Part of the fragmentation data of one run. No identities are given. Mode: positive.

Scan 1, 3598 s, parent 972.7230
Mass | RelativeIntensity %
263.3025 | 3
616.6884 | 4
618.6984 | 10
628.6570 | 33
629.6141 | 57
630.5828 | 100
631.5344 | 10
632.8289 | 8
646.7873 | 27
647.6851 | 42
648.7382 | 99
690.5724 | 6
789.8969 | 5
790.7256 | 3
792.6141 | 8
808.7898 | 6
809.7148 | 19
810.6823 | 40
934.1198 | 3
936.0514 | 3
936.8110 | 4
954.5704 | 33

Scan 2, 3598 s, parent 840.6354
Mass | RelativeIntensity %
184.0565 | 100
185.0980 | 3
506.5191 | 3
529.1914 | 4
542.3826 | 4
697.3171 | 4
700.2897 | 4
717.7584 | 7
742.6973 | 5
765.1996 | 3
781.6945 | 8
783.1255 | 6
804.8944 | 11
820.4147 | 4
822.5225 | 7

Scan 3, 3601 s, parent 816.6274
Mass | RelativeIntensity %
184.0199 | 100
184.9815 | 29
185.9626 | 12
693.5540 | 3
757.6234 | 9
773.5103 | 3

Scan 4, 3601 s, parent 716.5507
Mass | RelativeIntensity %
95.0845 | 5
97.1001 | 4
109.0999 | 4
121.0998 | 4
135.1151 | 5
184.0709 | 20
265.2491 | 3
280.2964 | 8
325.2699 | 35
339.2850 | 100
353.3008 | 14
378.2721 | 16
392.2876 | 5

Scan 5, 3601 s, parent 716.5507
Mass | RelativeIntensity %
184.0635 | 4
325.2465 | 6
339.2715 | 25
353.3594 | 4
364.2459 | 13
378.2416 | 100
392.2691 | 37
698.5579 | 19

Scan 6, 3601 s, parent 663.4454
Mass | RelativeIntensity %
439.1977 | 13
495.2596 | 100
551.3208 | 69
607.3824 | 18

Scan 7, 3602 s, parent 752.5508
Mass | RelativeIntensity %
186.0447 | 6
345.0602 | 3
386.3736 | 7
411.3710 | 4
414.2034 | 9
460.2749 | 11
488.6574 | 13
589.4232 | 6
606.6010 | 4
627.6879 | 50
628.6982 | 61
650.4553 | 6
654.7003 | 17
681.7524 | 8
692.4888 | 7
695.6383 | 3
708.5500 | 100
709.3199 | 15
733.6248 | 10
734.7554 | 7

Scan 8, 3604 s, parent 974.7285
Mass | RelativeIntensity %
630.7148 | 6
631.7439 | 13
632.6857 | 18
649.7114 | 5
650.6402 | 5
794.7222 | 4
812.7611 | 3
956.7578 | 100

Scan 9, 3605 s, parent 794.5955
Mass | RelativeIntensity %
146.9800 | 10
164.0063 | 4
184.0711 | 100
262.2498 | 5
589.5479 | 13
611.5302 | 10
653.5393 | 4
735.5212 | 47
794.5940 | 14

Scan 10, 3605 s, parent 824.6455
Mass | RelativeIntensity %
184.0115 | 100
185.0528 | 15
186.1202 | 4
641.6462 | 5
681.6847 | 5
682.6700 | 11
683.6492 | 79
765.6952 | 21

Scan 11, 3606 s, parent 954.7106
Mass | RelativeIntensity %
252.2659 | 17
264.2657 | 100
265.2692 | 12
282.2758 | 16
614.6160 | 4

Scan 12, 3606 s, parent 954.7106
Mass | RelativeIntensity %
264.2238 | 44
600.6340 | 7
612.6534 | 100
614.6709 | 16
630.6448 | 91
792.6423 | 10

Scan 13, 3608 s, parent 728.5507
Mass | RelativeIntensity %
95.0845 | 9
97.1002 | 4
109.1000 | 7
121.0998 | 6
123.1154 | 4
129.0530 | 3
135.1152 | 5
245.2233 | 3
265.2493 | 3
292.2962 | 6
294.3120 | 6
337.2699 | 74
339.2852 | 100
364.2573 | 4
365.3007 | 19
390.2724 | 17
392.2877 | 14

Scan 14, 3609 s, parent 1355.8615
Mass | RelativeIntensity %
366.2611 | 17
459.2351 | 3
482.1812 | 7
577.2237 | 5
614.6438 | 9
686.8073 | 10
759.5779 | 9
811.5714 | 21
812.6449 | 5
819.5382 | 16
841.7745 | 14
849.9210 | 13
880.4862 | 10
971.4449 | 9
990.6387 | 6
1023.6455 | 11
1025.9901 | 20
1069.7938 | 13
1134.8557 | 5
1152.6389 | 9
1249.3761 | 14
1251.0305 | 6
1315.8967 | 43
1327.7258 | 5
1337.9336 | 100
1350.0315 | 6

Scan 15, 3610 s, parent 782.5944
Mass | RelativeIntensity %
146.9800 | 36
184.0711 | 56
418.3348 | 4
419.3383 | 3
577.5522 | 29
599.4724 | 9
599.5473 | 10
723.5226 | 100
782.5940 | 27

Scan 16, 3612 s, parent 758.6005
Mass | RelativeIntensity %
184.0346 | 100
185.1200 | 4
504.3670 | 20
635.7166 | 7

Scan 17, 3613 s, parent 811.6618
Mass | RelativeIntensity %
184.0523 | 16
265.2279 | 4
529.0289 | 4
612.7118 | 3
628.6285 | 12
629.7198 | 4
631.6802 | 14
649.6282 | 32
751.6965 | 16
752.5955 | 100
793.7461 | 12

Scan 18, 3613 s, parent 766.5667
Mass | RelativeIntensity %
91.0532 | 26
93.0688 | 23
95.0844 | 26
97.0637 | 9
105.0687 | 22
107.0842 | 18
109.0999 | 13
117.0684 | 11
119.0841 | 30
121.0996 | 20
123.0788 | 5
124.9982 | 6
129.0530 | 20
129.0684 | 6
131.0838 | 13
133.0995 | 22
135.1152 | 11
143.0836 | 5
145.0993 | 8
146.9798 | 18
147.1149 | 11
157.0992 | 9
159.1147 | 6
161.1303 | 7
171.1145 | 8
175.1457 | 6
184.0708 | 100
185.0742 | 5
185.1300 | 6
203.1766 | 18
264.2652 | 9
269.2224 | 5
308.3272 | 57
361.2693 | 30
406.3029 | 23
668.4645 | 8

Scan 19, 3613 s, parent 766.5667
Mass | RelativeIntensity %
184.0419 | 11
264.2705 | 33
361.3676 | 7
406.3751 | 18
428.4008 | 4
500.1905 | 3
552.7495 | 4
577.6923 | 3
586.7267 | 100
588.5815 | 10
604.6695 | 19
642.7870 | 6
668.5875 | 23
707.6322 | 69
748.7791 | 10
749.6454 | 6

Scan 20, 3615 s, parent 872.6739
Mass | RelativeIntensity %
184.1348 | 12
310.0038 | 14
464.4465 | 39
465.8135 | 10
490.4304 | 28
491.4803 | 9
492.4651 | 24
510.7261 | 7
548.1841 | 9
549.1931 | 14
563.6477 | 20
564.5125 | 6
565.5370 | 13
587.6759 | 8
588.3430 | 7
589.4456 | 11
606.5000 | 22
608.1962 | 7
645.4395 | 8
687.6971 | 19
689.6156 | 11
709.6697 | 7
729.7406 | 7
731.7212 | 100
782.6949 | 8
785.3439 | 14
791.7053 | 10
794.8693 | 8
801.5236 | 11
812.9669 | 33
813.6816 | 82
814.7268 | 23
829.6748 | 33
848.7955 | 8
854.7903 | 19
855.7758 | 10

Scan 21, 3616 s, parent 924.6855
Mass | RelativeIntensity %
518.6196 | 60
531.2198 | 40
600.0678 | 28
643.3762 | 24
700.2186 | 15
737.8933 | 70
812.5642 | 53
869.6265 | 45
906.5636 | 76
907.8096 | 100
922.1549 | 31

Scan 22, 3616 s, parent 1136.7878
Mass | RelativeIntensity %
331.2303 | 39
390.0522 | 35
421.2063 | 21
448.2592 | 55
498.4102 | 87
504.4695 | 61
516.4380 | 30
521.0236 | 26
522.4370 | 44
531.1902 | 65
634.7539 | 45
649.7758 | 21
650.7672 | 100
688.5368 | 45
767.9928 | 47
768.6212 | 56
776.3347 | 40
786.8385 | 22
790.6050 | 32
794.6108 | 33
804.3600 | 37
812.8624 | 71
843.7751 | 19
853.8146 | 47
862.2883 | 75
881.6050 | 90
951.0908 | 31
972.8048 | 60
974.8571 | 46
1050.8016 | 39
1054.5814 | 48
1076.6820 | 59
1077.7679 | 35
1106.8617 | 99
1118.8516 | 56
1119.7218 | 25

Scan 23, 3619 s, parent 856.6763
Mass | RelativeIntensity %
184.0214 | 62
343.1829 | 23
366.7963 | 20
448.4228 | 21
470.1121 | 9
487.8443 | 17
491.3037 | 20
492.4379 | 32
558.3651 | 100
577.5095 | 15
626.4361 | 25
709.1234 | 11
733.7529 | 36
763.2728 | 45
770.5439 | 40
787.3286 | 25
793.3773 | 20
797.6852 | 92
816.7346 | 31
825.3025 | 30
836.8364 | 5
839.5692 | 86
849.1305 | 61

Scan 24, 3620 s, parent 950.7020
Mass | RelativeIntensity %
217.2044 | 20
264.3303 | 17
457.1880 | 13
464.8523 | 10
466.3668 | 11
478.4584 | 21
490.2743 | 13
494.4012 | 7
530.4521 | 9
536.4178 | 19
612.5386 | 9
620.3748 | 24
666.4557 | 18
688.3557 | 17
765.5468 | 16
766.4985 | 24
767.3915 | 21
768.6296 | 58
791.6193 | 9
792.9509 | 12
797.6396 | 6
827.6307 | 98
877.0833 | 19
890.5336 | 28
891.8002 | 42
892.9537 | 6
918.5942 | 21
931.9115 | 6
932.9143 | 100

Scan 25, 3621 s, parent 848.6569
Mass | RelativeIntensity %
183.9826 | 100
484.4113 | 5
509.4081 | 3
562.0173 | 4
564.3645 | 4
596.0322 | 3
665.8094 | 16
707.6666 | 10
788.7213 | 4
789.6711 | 7
804.6592 | 6

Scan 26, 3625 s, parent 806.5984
Mass | RelativeIntensity %
91.0534 | 7
93.0689 | 14
95.0844 | 22
97.1003 | 3
105.0687 | 9
107.0841 | 11
109.1002 | 13
119.0841 | 6
121.0998 | 17
123.1152 | 5
124.9982 | 5
131.0842 | 4
133.0995 | 6
135.1152 | 10
145.0992 | 4
146.9799 | 28
147.1147 | 3
161.1296 | 3
175.1483 | 3
184.0708 | 100
185.0741 | 11
186.0741 | 7
292.2961 | 26
390.2724 | 12
417.3308 | 49

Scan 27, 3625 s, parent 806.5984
Mass | RelativeIntensity %
184.0836 | 7
390.2708 | 69
417.3483 | 30
418.3485 | 10
446.4185 | 3
623.5619 | 9
665.5475 | 13
747.5756 | 100
763.5485 | 5
776.6786 | 3
788.7479 | 34

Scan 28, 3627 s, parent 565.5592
Mass | RelativeIntensity %
281.2919 | 28
282.2755 | 97
299.3022 | 45
309.3227 | 29
310.3064 | 100
327.3327 | 44
565.5566 | 3

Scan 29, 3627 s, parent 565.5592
Mass | RelativeIntensity %
281.3365 | 100
282.3348 | 17
299.3592 | 24
327.3913 | 30
509.2307 | 5
547.5701 | 21

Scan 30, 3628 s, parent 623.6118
Mass | RelativeIntensity %
237.0291 | 5
339.3365 | 5
357.3286 | 6
395.3420 | 3
412.3106 | 8
545.4140 | 4
559.0668 | 4
564.5110 | 3
565.6120 | 15
567.4009 | 27
580.4780 | 6
587.3305 | 5
605.6628 | 100
606.8979 | 9
609.2281 | 4

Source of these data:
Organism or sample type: Homo sapiens
Acquired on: LTQ Orbitrap Velos
Study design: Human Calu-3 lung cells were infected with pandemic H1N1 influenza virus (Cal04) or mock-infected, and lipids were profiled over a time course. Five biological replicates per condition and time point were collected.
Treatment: pandemic H1N1 influenza virus (Cal04)
Material: cultured lung cells, lipid extract
Time: 24 h
Extract: MPLEx chloroform/methanol, organic phase (lipids)
Method: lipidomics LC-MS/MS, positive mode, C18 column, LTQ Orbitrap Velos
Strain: Calu-3
Project: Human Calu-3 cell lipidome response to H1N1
